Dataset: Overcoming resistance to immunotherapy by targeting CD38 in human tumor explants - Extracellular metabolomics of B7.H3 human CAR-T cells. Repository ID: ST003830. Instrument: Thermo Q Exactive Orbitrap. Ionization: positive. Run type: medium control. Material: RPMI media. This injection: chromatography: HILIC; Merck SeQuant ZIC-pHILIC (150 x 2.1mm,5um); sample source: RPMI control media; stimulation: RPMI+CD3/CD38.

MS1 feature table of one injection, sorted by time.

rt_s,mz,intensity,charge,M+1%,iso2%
233,73.076,2.4e6,-,-,-
233,98.071,2.2e6,-,-,-
233,112.087,2.2e6,-,-,-
233,209.102,1.1e6,-,-,-
233,101.071,1.0e6,-,-,-
233,74.097,9.1e5,-,-,-
233,75.055,8.4e5,-,-,-
233,144.102,8.2e5,-,-,-
233,97.076,7.6e5,-,-,-
233,137.082,6.6e5,-,-,-
233,154.098,5.8e5,-,-,-
233,174.076,4.6e5,-,-,-
233,230.139,4.3e5,-,-,-
233,115.087,3.7e5,-,-,-
233,117.066,3.5e5,-,-,-
233,87.055,2.8e5,-,-,-
233,131.082,2.7e5,-,-,-
234,234.134,2.1e6,-,-,-
234,116.071,1.2e6,-,-,-
234,196.064,1.1e6,-,-,-
234,144.928,3.2e5,-,-,-
234,251.114,3.0e5,-,-,-
234,224.038,2.8e5,-,-,-
235,156.066,1.0e6,-,-,-
236,213.087,8.5e5,-,-,-
236,220.082,6.1e5,-,-,-
236,272.077,3.4e5,-,-,-
237,343.064,2.0e6,1,17,-
237,343.113,5.4e5,-,-,-
237,310.114,3.5e5,-,-,-
237,218.103,3.2e5,-,-,-
238,357.088,7.4e5,-,-,-
238,410.138,6.3e5,-,-,-
238,202.071,4.0e5,-,-,-
238,186.113,2.7e5,-,-,-
240,197.129,1.8e6,1,12,-
240,197.065,7.4e5,-,-,-
240,222.080,6.5e5,-,-,-
241,175.083,1.1e6,-,-,-
241,335.089,7.9e5,-,-,-
241,137.082,6.8e5,-,-,-
241,206.081,3.6e5,-,-,-
242,382.158,3.6e5,-,-,-
243,217.082,4.7e5,-,-,-
243,158.191,3.4e5,-,-,-
244,279.059,1.9e6,-,-,-
244,403.129,7.9e5,-,-,-
244,154.050,6.1e5,-,-,-
244,253.111,4.9e5,-,-,-
244,404.122,4.5e5,-,-,-
245,74.060,1.0e6,-,-,-
245,230.066,4.2e5,-,-,-
247,158.101,2.9e5,-,-,-
248,257.113,3.0e6,1,12,-
248,232.082,2.3e6,1,9,-
248,490.176,9.6e5,-,-,-
248,338.342,4.1e5,-,-,-
248,153.058,3.7e5,-,-,-
248,190.071,3.2e5,-,-,-
248,224.092,3.0e5,-,-,-
248,254.064,3.0e5,-,-,-
249,319.114,5.2e5,-,-,-
249,355.051,4.5e5,-,-,-
249,229.082,3.2e5,-,-,-
250,158.081,9.8e5,-,-,-
251,258.109,1.7e6,1,16,-
251,224.013,9.4e5,-,-,-
251,162.076,8.9e5,-,-,-
251,100.076,8.0e5,-,-,-
251,140.071,5.5e5,-,-,-
251,226.119,3.1e5,-,-,-
251,169.070,3.0e5,-,-,-
252,190.108,2.5e6,-,-,-
252,481.212,2.3e6,1,26,-
252,381.155,1.5e6,-,-,-
252,194.081,9.2e5,-,-,-
252,214.091,8.5e5,-,-,-
252,271.113,6.2e5,-,-,-
252,284.060,4.7e5,-,-,-
252,307.026,4.4e5,-,-,-
252,91.054,4.1e5,-,-,-
252,161.056,3.4e5,-,-,-
252,368.136,3.3e5,-,-,-
252,320.097,2.9e5,-,-,-
253,440.149,1.2e6,-,-,-
253,228.087,1.1e6,1,13,-
253,217.104,8.6e5,-,-,-
253,260.076,4.5e5,-,-,-
255,125.071,2.5e6,-,-,-
255,98.071,2.5e6,-,-,-
255,73.076,2.1e6,-,-,-
255,112.087,1.7e6,-,-,-
255,101.071,1.2e6,-,-,-
255,140.082,1.0e6,-,-,-
255,137.082,8.3e5,-,-,-
255,97.076,7.3e5,-,-,-
255,147.088,6.9e5,-,-,-
255,75.055,6.1e5,-,-,-
255,203.053,5.8e5,-,-,-
255,87.055,5.4e5,-,-,-
255,117.066,5.0e5,-,-,-
255,179.093,4.6e5,-,-,-
255,126.103,3.8e5,-,-,-
255,301.074,3.3e5,-,-,-
255,130.098,3.1e5,-,-,-
255,153.077,2.9e5,-,-,-
255,260.160,2.6e5,-,-,-
256,227.103,1.0e6,-,-,-
256,182.091,4.9e5,-,-,-
256,151.098,4.3e5,-,-,-
256,386.146,3.7e5,-,-,-
256,189.123,2.9e5,-,-,-
256,163.098,2.9e5,-,-,-
257,222.087,1.4e6,-,-,-
257,204.087,9.2e5,-,-,-
257,194.085,6.0e5,-,-,-
257,408.167,4.5e5,-,-,-
257,240.142,4.2e5,-,-,-
257,84.044,3.8e5,-,-,-
257,299.099,2.6e5,-,-,-
258,120.066,1.1e6,-,-,-
258,264.144,4.9e5,-,-,-
258,139.050,4.5e5,-,-,-
258,352.944,3.2e5,-,-,-
258,243.050,3.0e5,-,-,-
258,178.098,2.9e5,-,-,-
258,182.081,2.7e5,-,-,-
259,302.071,1.2e6,-,-,-
259,234.077,8.4e5,-,-,-
259,275.139,4.9e5,-,-,-
259,305.125,3.9e5,-,-,-
259,159.092,3.5e5,-,-,-
259,441.152,3.3e5,-,-,-
259,288.123,3.1e5,-,-,-
260,271.093,6.7e5,-,-,-
260,153.066,6.1e5,-,-,-
260,484.211,3.9e5,-,-,-
260,532.197,3.3e5,-,-,-
260,144.079,2.9e5,-,-,-
260,523.223,2.7e5,-,-,-
262,250.092,1.9e6,1,16,23
262,130.050,1.5e6,-,-,-
262,184.097,1.1e6,-,-,-
262,107.060,5.8e5,-,-,-
262,456.180,3.0e5,-,-,-
262,176.092,2.7e5,-,-,-
263,134.027,2.3e6,-,-,-
263,136.062,1.5e6,-,-,-
263,126.055,9.3e5,-,-,-
263,661.236,3.9e5,-,-,-
263,203.082,3.6e5,-,-,-
263,491.179,3.1e5,-,-,-
264,727.208,2.8e6,1,32,13
264,202.108,2.5e6,1,11,-
264,104.071,1.5e6,-,-,-
264,324.092,1.5e6,-,-,-
264,246.114,1.0e6,-,-,-
264,312.105,9.8e5,-,-,-
264,261.108,8.7e5,-,-,-
264,187.071,6.1e5,-,-,-
264,244.118,4.9e5,-,-,-
264,253.131,4.6e5,-,-,-
264,465.133,4.2e5,-,-,-
264,367.139,4.1e5,-,-,-
264,357.119,4.1e5,-,-,-
264,88.278,3.9e5,-,-,-
264,370.154,3.9e5,-,-,-
264,187.108,3.8e5,-,-,-
264,258.074,3.7e5,-,-,-
264,323.095,3.6e5,-,-,-
264,594.209,3.6e5,-,-,-
264,354.142,3.5e5,-,-,-
264,353.158,3.1e5,-,-,-
264,378.098,2.8e5,-,-,-
265,331.109,2.4e6,1,19,-
265,146.118,1.4e6,-,-,-
265,155.082,6.5e5,-,-,-
265,356.125,5.9e5,-,-,-
265,210.134,4.8e5,-,-,-
265,353.152,4.7e5,-,-,-
265,221.116,3.5e5,-,-,-
265,347.104,3.1e5,-,-,-
265,230.113,2.9e5,-,-,-
265,223.108,2.8e5,-,-,-
265,619.185,2.7e5,-,-,-
266,597.205,2.4e6,1,34,-
266,467.196,1.3e6,-,-,-
266,397.081,1.2e6,-,-,-
266,173.092,5.1e5,-,-,-
266,157.061,4.1e5,-,-,-
266,353.288,3.5e5,-,-,-
266,139.042,3.4e5,-,-,-
266,139.069,2.7e5,-,-,-
266,687.214,2.6e5,-,-,-
267,267.109,4.0e5,-,-,-
267,551.200,3.9e5,-,-,-
267,148.039,3.7e5,-,-,-
267,292.118,3.2e5,-,-,-
267,198.076,2.7e5,-,-,-
268,166.050,6.0e5,-,-,-
270,403.182,2.1e6,1,16,-
271,333.177,1.3e6,-,-,-
271,198.078,1.0e6,-,-,-
271,114.050,6.0e5,-,-,-
271,352.198,4.2e5,-,-,-
272,114.098,2.4e6,-,-,-
272,114.079,1.1e6,-,-,-
272,359.158,6.2e5,-,-,-
272,350.121,5.7e5,-,-,-
272,96.056,5.3e5,-,-,-
272,100.112,3.6e5,-,-,-
272,96.044,3.3e5,-,-,-
272,184.061,3.1e5,-,-,-
272,468.199,2.9e5,-,-,-
273,110.071,1.7e6,-,-,-
273,114.059,1.4e6,-,-,-
273,154.098,1.3e6,-,-,-
273,155.093,1.3e6,-,-,-
273,156.077,1.2e6,-,-,-
273,152.082,1.2e6,-,-,-
273,73.076,1.1e6,-,-,-
273,128.082,9.6e5,-,-,-
273,125.082,8.6e5,-,-,-
273,207.124,7.9e5,-,-,-
273,113.071,6.9e5,-,-,-
273,212.103,6.4e5,-,-,-
273,167.093,5.9e5,-,-,-
273,109.076,5.7e5,-,-,-
273,97.076,5.5e5,-,-,-
273,189.069,3.9e5,-,-,-
274,438.180,3.6e5,-,-,-
274,184.206,3.3e5,-,-,-
275,114.098,2.7e6,-,-,-
275,114.035,1.7e6,-,-,-
276,166.073,2.5e6,-,-,-
276,228.122,1.8e6,-,-,-
276,152.022,4.8e5,-,-,-
276,198.013,3.2e5,-,-,-
278,86.071,2.6e6,-,-,-
278,118.082,4.1e5,-,-,-
279,199.085,1.7e6,-,-,-
279,129.066,1.1e6,-,-,-
279,290.059,9.1e5,-,-,-
279,488.158,7.2e5,-,-,-
279,128.034,6.4e5,-,-,-
279,249.107,3.3e5,-,-,-
280,241.155,2.8e6,-,-,-
280,122.071,4.7e5,-,-,-
281,402.114,9.2e5,-,-,-
281,198.081,8.6e5,-,-,-
281,441.198,5.1e5,-,-,-
282,339.141,2.5e6,-,-,-
282,237.087,8.1e5,-,-,-
282,113.071,4.2e5,-,-,-
282,308.117,2.8e5,-,-,-
283,226.082,1.8e6,-,-,-
283,114.035,1.2e6,-,-,-
283,469.195,8.8e5,-,-,-
283,200.201,5.2e5,-,-,-
283,119.073,3.7e5,-,-,-
283,168.150,2.9e5,-,-,-
285,278.087,2.3e6,1,16,-
285,215.139,1.1e6,-,-,-
285,170.093,8.6e5,-,-,-
285,468.183,7.5e5,-,-,-
285,322.176,5.1e5,-,-,-
285,407.214,3.4e5,-,-,-
285,166.049,3.2e5,-,-,-
285,220.069,2.9e5,-,-,-
286,597.206,1.3e6,1,48,-
287,120.076,3.0e6,-,-,-
287,174.113,7.1e5,-,-,-
287,267.077,4.6e5,-,-,-
288,166.142,1.5e6,-,-,-
288,330.144,4.8e5,-,-,-
288,220.124,4.6e5,-,-,-
288,154.098,4.3e5,-,-,-
289,353.139,2.8e6,-,-,-
289,250.092,2.3e6,-,-,-
289,454.135,2.3e6,1,36,-
289,120.087,2.1e6,-,-,-
289,353.135,1.8e6,-,-,-
289,77.038,1.2e6,-,-,-
289,353.146,1.2e6,-,-,-
289,348.146,7.7e5,-,-,-
289,88.278,5.1e5,-,-,-
289,377.105,4.6e5,-,-,-
290,705.226,2.5e6,-,-,-
290,377.094,1.1e6,-,-,-
290,166.063,1.0e6,-,-,-
290,145.084,7.1e5,-,-,-
290,162.039,5.9e5,-,-,-
290,221.092,5.3e5,-,-,-
290,490.175,5.1e5,-,-,-
291,114.037,2.5e6,-,-,-
291,119.073,1.4e6,-,-,-
291,395.127,1.4e6,-,-,-
291,518.196,1.3e6,-,-,-
291,148.076,1.2e6,-,-,-
291,298.114,8.3e5,-,-,-
291,481.175,7.1e5,-,-,-
291,393.069,6.5e5,-,-,-
291,314.110,4.7e5,-,-,-
291,91.736,3.6e5,-,-,-
291,104.062,3.4e5,-,-,-
293,550.198,2.3e6,-,-,-
293,174.058,2.0e6,-,-,-
293,311.123,1.8e6,-,-,-
293,121.065,1.4e6,-,-,-
293,77.039,1.4e6,-,-,-
293,392.076,1.1e6,-,-,-
294,128.053,2.3e6,-,-,-
294,91.054,2.2e6,-,-,-
294,246.099,2.1e6,-,-,-
294,325.155,1.6e6,-,-,-
294,247.091,1.1e6,-,-,-
294,140.079,8.2e5,-,-,-
294,158.090,7.2e5,-,-,-
294,230.114,6.4e5,-,-,-
294,91.053,4.6e5,-,-,-
295,207.113,2.1e6,-,-,-
295,166.144,2.1e6,-,-,-
295,120.116,1.7e6,-,-,-
295,166.073,1.0e6,-,-,-
295,102.046,9.7e5,-,-,-
295,105.070,7.8e5,-,-,-
295,79.054,6.2e5,-,-,-
295,420.202,5.4e5,-,-,-
295,707.226,4.8e5,-,-,-
296,166.098,1.3e6,-,-,-
296,120.088,9.7e5,-,-,-
296,411.178,9.6e5,-,-,-
296,230.158,6.2e5,-,-,-
296,166.104,4.5e5,-,-,-
296,120.097,4.4e5,-,-,-
296,149.063,4.1e5,-,-,-
297,121.078,2.9e6,-,-,-
297,210.050,1.4e6,-,-,-
297,263.121,1.0e6,-,-,-
297,256.101,5.2e5,-,-,-
297,93.070,4.5e5,-,-,-
297,121.088,4.2e5,-,-,-
297,352.935,3.8e5,-,-,-
297,182.081,3.4e5,-,-,-
297,90.055,2.8e5,-,-,-
298,217.064,1.1e6,-,-,-
298,560.206,8.2e5,-,-,-
298,152.108,7.5e5,-,-,-
298,189.070,4.9e5,-,-,-
298,199.117,3.7e5,-,-,-
299,290.087,7.8e5,-,-,-
299,177.103,7.2e5,-,-,-
299,551.200,6.6e5,-,-,-
299,158.093,5.8e5,-,-,-
299,187.225,5.2e5,-,-,-
299,326.158,4.7e5,-,-,-
301,268.133,8.5e5,-,-,-
301,110.071,4.2e5,-,-,-
301,220.043,3.5e5,-,-,-
301,396.131,3.0e5,-,-,-
302,120.077,1.6e6,-,-,-
302,404.218,1.2e6,-,-,-
302,314.110,4.0e5,-,-,-
302,505.243,3.3e5,-,-,-
303,193.134,3.2e5,-,-,-
304,347.137,8.3e5,-,-,-
304,234.149,6.0e5,-,-,-
304,367.139,4.6e5,-,-,-
304,155.107,4.5e5,-,-,-
304,176.071,3.8e5,-,-,-
304,231.142,3.6e5,-,-,-
304,74.060,3.1e5,-,-,-
304,615.230,3.1e5,-,-,-
305,258.134,2.5e6,-,-,-
305,325.122,1.8e6,-,-,-
305,157.061,1.4e6,-,-,-
305,189.124,6.8e5,-,-,-
305,347.083,5.3e5,-,-,-
305,160.061,4.9e5,-,-,-
305,347.104,4.2e5,-,-,-
305,357.118,3.0e5,-,-,-
306,155.034,2.8e6,-,-,-
306,296.160,2.1e6,1,16,-
306,187.108,1.6e6,-,-,-
306,214.091,1.1e6,-,-,-
306,200.092,1.1e6,-,-,-
306,186.076,9.1e5,-,-,-
306,398.128,8.1e5,-,-,-
306,294.172,8.0e5,-,-,-
306,127.050,4.3e5,-,-,-
306,130.050,4.3e5,-,-,-
306,218.102,3.6e5,-,-,-
307,230.139,2.3e6,-,-,-
307,168.138,5.8e5,-,-,-
307,143.118,2.7e5,-,-,-
307,275.139,2.7e5,-,-,-
309,189.074,1.0e6,-,-,-
309,186.113,3.8e5,-,-,-
310,139.098,1.3e6,-,-,-
310,204.087,9.1e5,-,-,-
